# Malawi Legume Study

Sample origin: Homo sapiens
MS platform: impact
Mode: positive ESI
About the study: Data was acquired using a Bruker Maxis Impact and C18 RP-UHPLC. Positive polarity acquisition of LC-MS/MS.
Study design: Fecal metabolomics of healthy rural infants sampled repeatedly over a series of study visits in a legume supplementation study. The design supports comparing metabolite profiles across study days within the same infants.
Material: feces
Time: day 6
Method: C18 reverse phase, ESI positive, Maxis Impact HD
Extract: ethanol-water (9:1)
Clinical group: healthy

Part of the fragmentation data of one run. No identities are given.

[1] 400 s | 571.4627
质荷比,相对强度
89.060,508
133.092,250
177.106,598
313.280,999
317.066,384
371.227,624
372.232,384
439.997,250
463.964,312
553.422,321

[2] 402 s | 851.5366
质荷比,相对强度
117.093,111
377.268,165
451.198,104
465.249,70
806.278,78
827.500,74
847.579,106
848.568,100
849.655,78
851.536,999

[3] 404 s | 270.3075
质荷比,相对强度
85.102,440
93.072,440
156.011,457
190.040,474
229.229,999
230.139,576
247.228,610
251.085,423
251.244,508
265.088,440

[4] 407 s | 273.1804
质荷比,相对强度
96.091,66
104.069,51
186.106,70
230.140,64
230.221,131
231.221,102
248.233,85
271.285,59
271.319,121
273.181,999

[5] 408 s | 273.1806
质荷比,相对强度
115.074,49
154.940,58
190.103,51
193.067,49
222.130,46
226.118,51
230.221,65
260.049,44
271.319,117
273.181,999

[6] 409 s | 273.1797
质荷比,相对强度
97.064,135
122.073,67
197.070,80
209.040,70
227.120,70
231.127,104
231.225,270
252.149,92
271.325,120
273.181,999

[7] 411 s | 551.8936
质荷比,相对强度
115.073,538
117.092,999
157.104,401
186.118,282
233.086,307
233.178,418
254.195,282
337.109,546
348.932,333
517.313,307

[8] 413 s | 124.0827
质荷比,相对强度
83.060,500
84.042,649
107.061,999

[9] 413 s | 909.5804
质荷比,相对强度
211.999,69
213.988,88
227.070,75
262.123,69
290.726,118
317.061,88
453.278,93
889.349,72
905.627,80
909.575,999

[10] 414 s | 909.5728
质荷比,相对强度
87.039,100
88.046,66
150.027,76
548.542,68
805.531,72
824.470,68
863.565,92
864.574,94
905.632,84
909.581,999

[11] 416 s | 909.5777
质荷比,相对强度
145.087,76
245.148,59
300.167,63
605.920,57
608.045,61
805.551,56
863.555,104
905.607,83
905.650,132
909.589,999

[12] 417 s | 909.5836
质荷比,相对强度
87.043,86
205.091,58
351.177,62
597.312,71
652.638,68
721.339,68
820.905,75
855.680,71
906.637,77
909.578,999

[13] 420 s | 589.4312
质荷比,相对强度
126.062,163
177.116,120
180.099,100
283.136,126
285.162,106
301.157,175
303.175,115
337.110,149
343.169,335
589.431,999

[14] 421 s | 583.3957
质荷比,相对强度
89.060,111
101.078,77
175.134,96
186.126,105
273.696,78
371.225,153
422.776,78
567.447,78
580.920,75
583.396,999

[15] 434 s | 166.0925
质荷比,相对强度
84.044,83
85.038,45
121.974,42
123.093,52
124.050,32
124.088,999
124.129,57
125.088,96
144.000,45
162.012,45

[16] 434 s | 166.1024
质荷比,相对强度
83.065,54
84.045,60
88.953,40
120.980,48
124.057,42
124.088,999
125.081,109
149.083,52
150.068,42
160.826,104

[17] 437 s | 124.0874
质荷比,相对强度
123.045,25
123.094,125
124.032,7
124.087,999

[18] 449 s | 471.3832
质荷比,相对强度
121.084,538
123.046,922
138.055,634
180.090,653
193.175,538
197.121,500
351.297,942
419.224,538
468.479,634
469.185,999

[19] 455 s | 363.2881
质荷比,相对强度
76.045,201
253.104,210
265.142,185
305.112,235
318.225,176
339.216,277
357.230,378
361.132,227
361.353,252
363.293,999

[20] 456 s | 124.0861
质荷比,相对强度
83.059,23
124.088,999

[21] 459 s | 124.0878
质荷比,相对强度
80.052,12
124.088,999

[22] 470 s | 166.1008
质荷比,相对强度
84.043,39
107.062,31
122.071,38
124.087,999
125.083,254
149.073,39
151.015,30
166.098,819

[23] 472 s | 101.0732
质荷比,相对强度
100.112,129
101.051,131
101.071,999

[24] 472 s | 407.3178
质荷比,相对强度
82.031,122
109.103,85
123.042,116
133.102,88
141.084,122
202.955,92
321.153,82
405.189,214
405.407,88
407.319,999

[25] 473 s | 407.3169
质荷比,相对强度
125.064,54
151.079,88
190.030,66
223.050,64
333.320,50
357.327,54
398.850,54
405.171,50
405.219,96
407.319,999

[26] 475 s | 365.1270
质荷比,相对强度
123.043,490
134.968,999
155.991,509
191.102,509
194.160,450
237.887,646
270.888,509
286.091,646
297.175,529
347.294,626

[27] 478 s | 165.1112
质荷比,相对强度
85.037,54
123.039,64
123.094,52
124.067,50
124.088,999
125.069,129
125.093,88
147.050,48
149.074,58
165.114,241

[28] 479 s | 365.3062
质荷比,相对强度
112.055,85
158.963,76
165.091,51
226.953,47
270.892,47
279.090,56
282.111,53
297.176,65
299.171,53
365.307,999

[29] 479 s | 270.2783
质荷比,相对强度
132.998,585
184.878,609
187.086,511
191.184,658
191.914,585
195.013,658
195.104,853
230.141,999
240.160,560
255.093,731

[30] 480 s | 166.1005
质荷比,相对强度
79.950,21
123.079,34
124.087,999
125.087,142
137.072,30
137.096,24
148.090,66
150.995,27
166.100,820

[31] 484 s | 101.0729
质荷比,相对强度
83.086,113
101.071,999

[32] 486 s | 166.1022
质荷比,相对强度
84.078,31
107.062,67
124.088,709
125.077,207
126.068,29
149.087,36
166.098,999

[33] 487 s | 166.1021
质荷比,相对强度
80.952,22
122.079,26
122.102,27
124.051,32
124.087,896
125.090,103
126.079,32
148.088,40
149.081,31
166.100,999

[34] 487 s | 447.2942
质荷比,相对强度
157.084,46
179.072,50
187.038,370
188.042,125
244.855,64
331.940,62
345.963,46
398.211,46
445.239,170
447.295,999

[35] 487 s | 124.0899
质荷比,相对强度
88.861,6
107.060,13
124.088,999

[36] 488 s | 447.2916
质荷比,相对强度
95.092,95
187.041,261
188.039,98
226.959,122
311.025,93
425.321,71
445.260,215
445.323,73
445.429,79
447.293,999

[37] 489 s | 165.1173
质荷比,相对强度
81.040,65
83.060,46
84.045,81
108.056,48
119.973,59
122.105,79
124.088,999
125.075,176
148.088,133

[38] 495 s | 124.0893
质荷比,相对强度
83.041,6
84.040,5
107.062,10
124.088,999

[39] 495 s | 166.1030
质荷比,相对强度
81.045,43
84.045,18
108.064,20
123.093,27
124.089,650
125.085,56
126.052,30
147.093,24
148.089,76
166.100,999

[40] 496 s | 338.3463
质荷比,相对强度
83.087,68
100.077,43
109.103,42
121.106,69
128.111,76
135.121,58
139.145,42
184.920,42
303.305,66
338.348,999

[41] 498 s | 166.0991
质荷比,相对强度
83.063,15
84.045,21
85.038,13
107.063,52
123.094,16
124.088,576
125.086,47
148.084,47
149.086,13
166.100,999

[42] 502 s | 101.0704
质荷比,相对强度
98.008,44
101.073,999

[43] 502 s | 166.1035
质荷比,相对强度
84.046,36
84.083,24
107.063,32
108.045,31
124.089,937
125.071,75
125.089,37
148.090,112
149.084,43
166.100,999

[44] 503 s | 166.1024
质荷比,相对强度
83.061,30
85.039,32
107.061,50
124.089,947
124.147,33
125.074,205
126.108,32
148.088,135
150.068,36
166.100,999

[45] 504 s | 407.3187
质荷比,相对强度
100.115,58
123.166,56
142.094,63
169.025,56
195.970,58
266.144,61
340.977,63
405.185,101
405.344,56
407.318,999

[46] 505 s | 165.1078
质荷比,相对强度
84.051,65
107.059,37
120.056,52
124.088,999
124.164,52
125.073,112
125.096,28
148.086,81

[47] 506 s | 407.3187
质荷比,相对强度
111.121,55
163.043,59
184.908,70
271.105,59
323.183,57
362.763,57
391.346,67
405.195,80
405.362,76
407.318,999

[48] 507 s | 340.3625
质荷比,相对强度
88.076,52
90.976,68
184.894,77
216.097,86
237.110,59
241.111,52
337.112,62
338.109,180
338.344,155
340.361,999

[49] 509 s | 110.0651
质荷比,相对强度
82.066,73
97.010,999
98.008,287
99.990,106
106.015,338
107.009,129

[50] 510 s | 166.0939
质荷比,相对强度
84.044,69
98.883,26
124.087,999
125.082,177
126.091,28
148.085,126
149.082,90
151.014,60
166.098,976

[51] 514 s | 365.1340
质荷比,相对强度
90.978,75
92.980,37
158.964,107
184.888,36
217.004,52
226.954,90
307.008,46
320.875,63
324.180,44
365.138,999

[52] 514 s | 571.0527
质荷比,相对强度
117.093,125
118.094,91
177.138,88
186.123,216
234.178,149
313.153,91
367.233,93
549.133,88
568.557,91
571.052,999

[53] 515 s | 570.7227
质荷比,相对强度
117.093,260
186.127,226
205.170,94
215.136,113
244.168,171
245.169,128
447.287,99
487.320,118
554.486,99
570.723,999

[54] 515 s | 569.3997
质荷比,相对强度
81.032,580
100.076,513
186.118,446
215.142,540
283.281,675
337.113,446
481.156,459
510.325,526
528.579,513
566.577,999

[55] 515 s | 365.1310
质荷比,相对强度
90.977,796
101.069,242
151.009,203
158.965,624
184.888,203
197.191,219
226.950,999
243.101,250
307.151,211
363.168,367

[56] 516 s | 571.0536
质荷比,相对强度
81.031,135
117.090,96
135.100,81
186.125,189
233.029,73
244.161,74
273.187,98
291.212,76
564.392,92
571.054,999

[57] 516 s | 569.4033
质荷比,相对强度
117.087,999
186.126,922
233.180,450
283.294,417
291.210,417
312.326,450
360.767,494
362.930,736
438.267,450
567.369,845

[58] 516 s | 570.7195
质荷比,相对强度
81.031,87
117.093,51
175.135,113
186.125,130
215.143,95
244.171,90
302.209,64
568.567,60
568.859,54
570.721,999

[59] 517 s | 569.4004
质荷比,相对强度
81.030,642
117.090,797
175.131,630
226.960,904
244.169,844
310.310,999
371.229,571
534.529,714
566.574,547
567.266,619

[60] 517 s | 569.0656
质荷比,相对强度
81.030,506
175.134,577
186.125,682
233.180,767
244.173,668
273.185,591
282.281,859
310.310,999
565.566,478
567.362,415

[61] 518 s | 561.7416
质荷比,相对强度
117.094,189
166.062,137
252.877,148
282.278,309
302.207,192
310.311,189
515.321,161
544.390,148
559.386,728
559.522,999

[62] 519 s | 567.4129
质荷比,相对强度
80.946,353
81.030,247
117.089,262
175.125,575
215.150,308
226.960,404
282.279,999
310.312,838
331.221,267
565.568,701

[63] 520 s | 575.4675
质荷比,相对强度
87.045,129
164.009,199
175.151,132
184.887,129
336.929,114
539.330,155
573.361,326
573.444,179
573.493,406
575.470,999

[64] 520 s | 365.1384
质荷比,相对强度
90.978,108
110.984,42
158.965,96
184.890,83
192.853,44
195.976,61
336.888,44
363.146,52
363.300,50
365.133,999

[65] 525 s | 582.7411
质荷比,相对强度
87.045,718
99.080,365
117.090,999
184.888,437
186.129,352
215.147,359
244.174,385
252.263,339
562.515,496
563.518,326

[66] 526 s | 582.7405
质荷比,相对强度
81.031,355
117.091,999
123.119,235
175.133,684
215.152,463
263.252,241
297.199,329
346.782,228
389.264,355
562.519,302

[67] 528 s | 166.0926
质荷比,相对强度
83.060,35
84.045,59
99.856,31
123.082,36
124.065,45
124.087,999
125.079,107
126.072,38
148.087,161
149.086,46

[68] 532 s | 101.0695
质荷比,相对强度
83.088,87
101.071,999

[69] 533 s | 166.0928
质荷比,相对强度
83.061,88
96.004,32
110.081,25
124.087,999
125.081,137
126.083,25
147.088,29
148.085,52
148.115,27
149.081,26

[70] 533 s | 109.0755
质荷比,相对强度
106.015,73
109.077,999

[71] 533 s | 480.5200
质荷比,相对强度
104.994,413
148.943,426
235.120,373
252.876,546
337.096,999
338.104,413
401.221,439
423.253,479
438.204,373
477.223,559

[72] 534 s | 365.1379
质荷比,相对强度
80.949,55
90.962,32
90.975,55
184.894,126
227.955,49
252.876,41
255.114,34
282.103,33
363.189,52
365.138,999

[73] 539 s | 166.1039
质荷比,相对强度
84.047,24
84.083,28
123.092,43
124.087,999
125.085,147
148.089,146
151.008,42

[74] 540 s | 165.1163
质荷比,相对强度
84.048,21
95.063,25
107.061,21
123.077,21
123.089,23
124.087,999
125.074,73
136.089,23
148.088,99
149.089,21

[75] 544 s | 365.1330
质荷比,相对强度
87.041,47
90.976,135
157.047,37
158.968,73
184.889,37
226.950,141
229.105,37
307.152,38
345.200,41
365.134,999

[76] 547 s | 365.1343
质荷比,相对强度
90.978,68
93.027,23
158.965,130
226.949,99
309.108,25
320.873,25
337.925,24
363.113,34
363.201,41
365.137,999

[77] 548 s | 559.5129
质荷比,相对强度
87.043,146
181.126,67
226.950,113
288.294,86
294.280,73
513.786,75
556.528,88
557.414,113
557.472,115
559.519,999

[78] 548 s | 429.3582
质荷比,相对强度
149.096,221
158.962,186
163.114,151
165.093,999
166.096,230
173.102,161
177.091,151
226.953,268
427.225,246
427.307,946

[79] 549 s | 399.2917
质荷比,相对强度
101.070,762
133.089,684
205.045,684
214.119,710
230.990,710
321.048,920
379.184,762
397.173,684
397.274,946
397.322,999

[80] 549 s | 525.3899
质荷比,相对强度
102.076,67
170.037,74
245.150,254
295.153,76
325.211,459
326.213,84
327.217,84
522.598,154
523.596,93
525.390,999

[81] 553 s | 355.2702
质荷比,相对强度
135.000,613
158.965,681
164.083,658
177.115,726
185.893,772
218.993,681
223.092,863
269.124,635
353.188,953
353.228,999

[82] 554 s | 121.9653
质荷比,相对强度
83.063,76
103.939,57
121.966,999

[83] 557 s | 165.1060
质荷比,相对强度
83.062,127
84.043,36
107.059,88
121.076,43
123.080,51
124.086,999
125.084,93
148.058,36
148.086,141
149.095,45

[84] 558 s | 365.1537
质荷比,相对强度
82.945,96
90.979,315
184.886,190
226.955,999
231.058,132
243.098,84
253.936,100
356.120,80
363.178,154
363.222,164

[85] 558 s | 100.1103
质荷比,相对强度
83.084,669
100.112,999

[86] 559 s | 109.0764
质荷比,相对强度
97.514,71
109.076,999

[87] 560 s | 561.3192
质荷比,相对强度
170.029,82
226.952,213
245.012,92
264.269,439
282.279,263
309.324,126
515.322,98
544.510,277
559.382,707
559.515,999

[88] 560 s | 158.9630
质荷比,相对强度
89.995,91
90.957,77
90.978,999
108.990,60
117.064,71
127.088,60
132.990,80
144.053,83

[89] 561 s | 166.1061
质荷比,相对强度
83.060,73
84.044,75
107.026,22
107.060,31
124.087,999
125.088,21
126.073,40
148.090,32
149.069,29
151.010,31

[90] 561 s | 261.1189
质荷比,相对强度
90.974,999
107.069,520
126.030,479
135.055,479
175.105,437
178.096,437
192.010,541
219.994,395
244.131,416
245.163,437

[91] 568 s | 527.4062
质荷比,相对强度
147.019,47
158.962,70
245.150,515
246.158,132
250.255,80
327.229,507
328.229,239
525.258,59
525.327,66
527.406,999

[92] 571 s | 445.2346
质荷比,相对强度
80.951,107
87.044,65
132.984,60
237.149,89
269.006,60
315.102,96
399.215,67
443.240,89
443.335,626
445.240,999

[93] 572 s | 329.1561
质荷比,相对强度
90.975,193
105.031,105
124.087,88
137.063,163
149.057,100
197.084,139
207.125,211
256.131,91
327.184,84
329.157,999

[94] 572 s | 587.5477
质荷比,相对强度
90.070,23
169.042,24
206.137,31
368.964,28
543.349,24
584.406,32
585.069,26
585.497,31
585.905,30
587.548,999

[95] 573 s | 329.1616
质荷比,相对强度
90.974,186
148.009,99
149.063,169
158.964,119
197.084,204
207.125,169
271.166,97
313.282,117
326.947,80
329.158,999

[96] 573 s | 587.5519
质荷比,相对强度
115.077,20
117.089,26
235.968,29
245.034,20
284.905,21
352.894,21
494.904,36
567.560,21
584.389,35
587.549,999

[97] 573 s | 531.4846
质荷比,相对强度
90.976,96
117.092,46
158.966,74
175.163,45
226.949,149
362.883,45
386.925,46
436.936,64
529.467,59
531.488,999

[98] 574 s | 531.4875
质荷比,相对强度
145.011,15
158.965,23
226.952,140
235.959,18
250.117,16
372.177,15
469.276,17
528.404,15
529.400,29
531.487,999

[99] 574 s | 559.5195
质荷比,相对强度
162.998,45
169.035,88
226.951,141
295.898,61
457.277,76
557.293,52
557.322,48
557.365,60
557.453,245
559.520,999

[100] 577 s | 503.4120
质荷比,相对强度
143.109,105
252.882,105
331.958,127
423.009,105
432.811,172
457.271,127
471.256,109
501.285,232
501.347,258
503.406,999
